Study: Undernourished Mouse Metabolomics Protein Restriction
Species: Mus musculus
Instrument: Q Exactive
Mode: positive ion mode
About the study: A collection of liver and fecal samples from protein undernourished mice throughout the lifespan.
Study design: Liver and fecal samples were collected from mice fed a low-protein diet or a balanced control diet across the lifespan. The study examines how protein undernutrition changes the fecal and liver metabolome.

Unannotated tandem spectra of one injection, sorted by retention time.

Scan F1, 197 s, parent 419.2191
57.071  39
60.045  37
65.021  3
70.066  7
71.086  68
72.082  4
74.061  4
84.045  38
85.102  37
86.097  79
102.056  85
110.061  8
120.082  5
126.093  4
127.149  5
132.104  46
149.025  72
155.084  19
173.094  49
173.131  43
201.090  47
201.126  34
219.137  100
270.111  7
272.225  5
288.123  16
328.075  4
401.208  14

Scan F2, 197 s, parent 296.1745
53.039  1
55.019  2
57.035  5
61.029  9
69.034  14
71.050  2
73.029  4
79.055  3
81.035  4
81.071  87
84.045  1
85.029  97
86.097  3
87.045  1
87.101  2
91.040  7
97.030  22
99.045  4
99.082  100
103.040  2
109.030  8
115.040  1
117.092  2
120.082  2
121.086  3
127.041  26
145.051  43
163.062  16
164.095  21
167.091  2
195.104  2
232.118  1
243.125  4
251.106  3
278.124  2
279.147  15

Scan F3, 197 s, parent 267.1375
56.050  15
57.035  2
58.066  5
74.061  100
83.913  1
84.045  3
91.055  2
95.922  2
103.055  3
120.082  51
131.051  2
142.140  2
161.095  3
166.088  34
204.789  2
221.131  9
249.127  4
267.137  20

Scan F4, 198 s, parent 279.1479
53.040  2
55.019  2
55.055  2
57.035  6
57.071  3
59.050  1
61.029  10
69.034  16
71.050  2
73.029  4
79.055  6
81.034  5
81.071  100
85.029  93
87.045  1
88.960  1
91.040  4
97.030  23
99.045  3
99.082  84
109.030  10
121.029  2
127.041  20
145.051  23
149.025  58
163.062  5
165.077  2
173.054  3
201.049  23
205.088  2
219.059  28
244.203  1
254.077  1

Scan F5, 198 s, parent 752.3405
55.044  5
60.045  37
72.924  7
84.045  89
86.098  55
102.056  100
115.053  7
126.056  9
129.067  21
130.052  11
147.078  14
155.119  7
157.063  29
167.084  8
171.078  14
173.131  15
175.074  11
181.063  7
189.088  8
199.074  26
217.084  19
223.075  9
241.084  15
259.095  9
286.106  19
328.117  9
415.150  7
434.961  7
520.191  10
605.279  8
615.268  26
633.286  9
651.740  8

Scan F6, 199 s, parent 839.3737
60.045  100
84.045  61
86.098  53
87.056  6
102.056  65
111.057  13
126.057  22
129.068  24
130.052  12
139.052  6
147.078  19
154.052  11
157.063  29
171.079  14
173.130  18
175.074  11
181.063  14
189.089  26
199.074  31
217.085  27
226.085  17
241.085  11
244.095  10
259.095  8
268.095  8
310.107  7
328.118  8
346.128  10
520.194  9
555.248  7
571.205  7
589.219  7
607.230  8
684.288  7
702.300  14
720.310  9

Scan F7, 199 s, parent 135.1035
55.935  3
59.050  23
73.066  100
79.056  3
89.061  17
90.949  3
91.055  7

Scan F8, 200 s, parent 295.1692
52.985  1
56.050  3
84.045  33
86.097  100
102.056  6
103.056  2
120.082  63
131.051  2
136.078  16
165.057  6
166.088  28
176.072  2
182.083  15
186.094  4
231.116  19
233.041  2
249.165  2
277.122  25
278.117  2
281.728  2
295.168  9

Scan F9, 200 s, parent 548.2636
50.065  6
51.931  6
60.045  19
84.045  78
86.098  57
102.056  100
110.061  13
119.040  6
126.057  13
130.052  11
132.104  27
155.084  48
171.078  14
173.094  26
173.131  19
183.079  24
201.090  21
217.084  14
219.136  21
312.123  9
330.134  10
330.171  14
399.158  10

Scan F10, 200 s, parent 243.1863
57.071  7
58.066  6
62.061  13
72.082  5
81.071  27
84.082  10
97.030  5
102.093  100
107.051  9
123.118  28
136.064  19
137.068  9
155.072  5
243.186  51

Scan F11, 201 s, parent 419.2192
56.050  2
57.071  13
60.045  40
71.086  33
72.082  3
84.045  31
85.030  3
85.102  17
86.098  60
87.056  4
102.056  83
110.061  7
126.057  5
127.089  3
128.072  3
128.109  5
132.104  38
138.057  4
138.093  3
149.025  29
155.084  18
155.120  4
173.094  50
173.131  38
199.074  5
201.090  50
201.126  28
219.137  100
266.152  3
270.112  5
288.123  16
312.159  2
358.164  3
383.198  3
401.207  16
419.217  4

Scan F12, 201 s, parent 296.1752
53.040  1
57.034  3
59.008  1
61.029  7
69.034  16
73.029  3
81.034  6
81.071  55
85.029  100
86.097  12
87.045  2
87.101  6
91.040  6
97.030  26
99.045  4
99.082  46
109.030  8
120.054  2
127.041  27
136.078  5
137.081  5
145.051  49
163.062  19
189.069  2
191.005  2
205.100  2
207.079  3
227.996  2
233.095  6
243.126  4
251.105  26
261.110  2
279.147  5

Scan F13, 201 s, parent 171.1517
55.055  21
67.068  3
71.930  9
72.045  82
72.938  7
79.055  6
83.086  34
89.072  83
89.941  41
93.071  4
94.919  3
107.087  5
107.952  18
111.045  16
111.082  8
125.061  6
125.963  8
130.968  41
135.936  4
142.092  3
148.979  63
153.056  6
171.151  100

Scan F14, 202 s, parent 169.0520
51.906  1
54.895  1
55.055  2
67.055  2
68.998  2
79.055  3
81.071  9
95.087  2
98.038  2
109.030  2
109.066  18
111.009  20
111.045  3
111.082  2
123.082  8
126.033  29
138.872  1
141.056  100
141.140  3
169.052  66

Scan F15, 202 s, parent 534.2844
55.055  10
60.045  8
70.066  9
72.082  100
84.046  6
86.016  4
86.097  36
102.056  17
173.130  28
188.774  4
199.073  7
201.126  32
219.069  4
229.121  27
249.178  4
288.161  5
298.143  14
316.154  11
383.234  9
411.229  8
534.281  4

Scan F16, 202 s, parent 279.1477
57.071  5
68.914  2
69.034  5
70.066  2
77.040  3
81.071  23
84.082  2
85.030  30
87.045  2
95.051  3
97.030  8
99.082  8
103.899  2
109.030  4
121.030  3
127.040  7
145.051  8
149.025  100
163.063  2
173.054  7
201.049  40
205.089  3
219.060  50

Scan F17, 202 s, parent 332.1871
69.071  9
72.082  55
84.045  22
84.082  16
86.097  100
90.882  6
102.056  34
121.103  12
124.076  6
127.088  16
132.104  29
139.114  10
142.088  12
149.062  9
155.083  14
169.100  6
173.095  19
177.173  6
187.110  64
199.183  16
201.090  31
203.130  17
215.105  26
218.144  7
227.178  9
259.193  21

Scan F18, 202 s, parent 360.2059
57.071  3
62.061  5
63.889  3
81.071  16
84.082  10
86.097  7
94.084  3
101.024  2
102.093  100
107.051  3
123.118  15
132.162  3
201.840  3
240.980  3
276.112  3
360.205  58

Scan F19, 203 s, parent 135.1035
55.935  9
59.050  31
73.066  100
89.061  14
90.949  5
91.055  6
107.050  9
107.087  6

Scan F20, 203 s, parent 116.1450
53.003  1
57.071  1
58.066  1
70.058  1
70.066  4
71.050  1
72.045  1
72.082  2
72.875  1
74.097  41
74.928  1
74.939  1
79.055  1
81.062  1
88.077  1
98.097  2
116.145  100

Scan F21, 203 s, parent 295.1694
86.097  15
91.055  19
93.039  1
107.050  2
119.051  16
120.082  1
121.066  3
132.103  3
136.077  100
243.059  2
249.164  3
295.169  9

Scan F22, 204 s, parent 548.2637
56.050  7
60.045  20
84.045  73
85.029  6
86.097  56
102.056  100
110.061  10
126.056  10
127.088  4
130.052  9
132.104  31
155.083  51
171.078  12
173.094  43
173.130  16
183.079  29
189.089  6
199.074  13
201.090  19
217.085  16
219.136  29
266.154  5
284.127  6
312.122  16
312.157  7
330.133  15
330.171  11
348.180  5
381.146  5
399.156  18
417.166  10
466.234  4
501.032  4
512.243  7
530.251  6
548.261  9

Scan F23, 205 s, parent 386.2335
70.066  4
81.071  3
83.062  11
86.097  3
93.046  5
95.062  21
97.102  2
110.073  87
111.057  4
112.088  4
156.079  19
340.227  24
353.070  3
386.233  100

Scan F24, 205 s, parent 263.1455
70.066  26
86.098  100
93.097  2
104.054  3
133.033  4
150.060  17
217.140  3
263.144  15

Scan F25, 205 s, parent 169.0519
68.998  2
79.055  1
81.071  4
95.087  1
98.038  3
109.030  2
109.066  8
111.009  18
111.045  1
123.082  6
126.033  27
141.056  100
169.052  67

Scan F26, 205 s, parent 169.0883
68.998  2
81.071  4
95.087  2
98.038  3
109.030  1
109.066  8
111.009  18
123.082  6
126.033  26
141.056  100

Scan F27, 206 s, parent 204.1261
60.028  6
81.071  28
109.066  100
111.046  8
123.082  38
138.057  7
139.984  8
141.093  12
169.088  70

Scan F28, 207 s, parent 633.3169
55.938  5
69.070  6
72.082  26
75.094  5
84.046  9
86.097  100
102.056  13
124.041  5
141.068  10
159.079  10
187.074  15
191.120  6
300.159  15
355.200  5
399.228  8
551.966  5
564.348  6
629.945  5

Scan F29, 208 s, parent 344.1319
56.050  4
61.012  38
63.000  3
70.030  6
70.066  22
72.082  6
81.924  4
82.030  8
86.097  9
111.057  5
124.041  16
125.072  9
153.068  100
194.954  4
201.072  19
229.067  53
287.206  4
292.979  4
296.127  12
320.719  5
326.842  4
344.129  6

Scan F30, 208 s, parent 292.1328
60.045  34
66.005  4
107.134  5
115.052  11
118.067  6
130.067  10
132.083  8
144.083  11
146.062  42
159.094  8
170.062  7
188.073  100
205.100  45
245.096  6
246.126  10
274.122  5
292.132  28

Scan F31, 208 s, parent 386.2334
55.055  2
67.055  1
68.050  1
70.066  1
81.071  2
82.054  1
83.061  9
86.097  1
93.046  6
93.071  1
95.062  13
97.066  1
110.073  81
111.057  3
112.088  5
156.079  12
289.294  1
340.227  18
386.233  100

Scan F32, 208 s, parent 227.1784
55.935  7
86.098  7
93.072  5
100.113  19
105.936  8
114.093  100
118.944  7
128.953  9
163.942  12
167.072  8
181.953  9
227.179  7

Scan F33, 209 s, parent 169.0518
68.998  2
79.055  2
81.071  7
95.087  3
97.030  1
98.038  2
109.030  1
109.066  11
111.009  17
111.046  2
123.082  10
126.033  27
141.056  100
141.140  1
151.077  1
169.052  69

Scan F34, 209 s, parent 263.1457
56.051  2
70.066  11
86.097  100
94.923  2
104.054  5
133.033  4
150.060  17
189.077  3
213.163  2
219.892  2
263.145  14

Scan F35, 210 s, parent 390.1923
54.945  5
60.045  11
70.030  12
72.082  7
84.045  63
86.097  31
88.040  24
102.056  100
111.947  7
124.080  6
130.052  15
132.104  11
136.041  23
144.067  15
147.078  8
165.886  8
168.068  28
172.063  25
186.078  16
196.062  10
197.131  10
199.073  8
213.090  9
231.100  79
259.095  84

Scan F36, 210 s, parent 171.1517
55.055  28
68.072  3
71.930  9
72.045  95
83.087  29
89.072  87
89.941  40
107.952  16
111.045  10
111.082  7
125.098  5
125.962  6
130.968  31
143.062  5
148.979  63
153.093  10
171.151  100

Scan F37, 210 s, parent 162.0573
80.946  9
116.051  15
116.974  19
117.981  12
119.102  6
134.062  11
138.988  6
139.984  12
144.046  13
162.057  100

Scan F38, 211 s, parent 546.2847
69.071  5
70.066  8
72.082  30
77.945  3
84.045  6
84.082  4
86.097  100
102.056  12
124.041  5
141.068  8
148.062  7
159.078  12
185.167  4
187.074  14
213.161  6
244.947  2
247.132  21
300.159  24
360.219  3
371.232  5
399.229  7

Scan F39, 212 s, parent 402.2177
58.066  5
70.066  6
72.082  11
81.071  29
84.082  29
84.970  4
85.066  4
86.098  6
95.086  5
99.045  21
101.025  10
102.093  18
110.073  10
116.073  4
123.119  31
145.051  59
202.110  100
228.125  6
235.764  5
290.018  5
402.217  87

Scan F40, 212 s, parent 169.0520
68.998  2
79.055  1
81.071  6
98.038  2
109.030  1
109.066  9
111.009  19
111.046  1
123.082  6
126.033  29
141.056  100
169.052  67
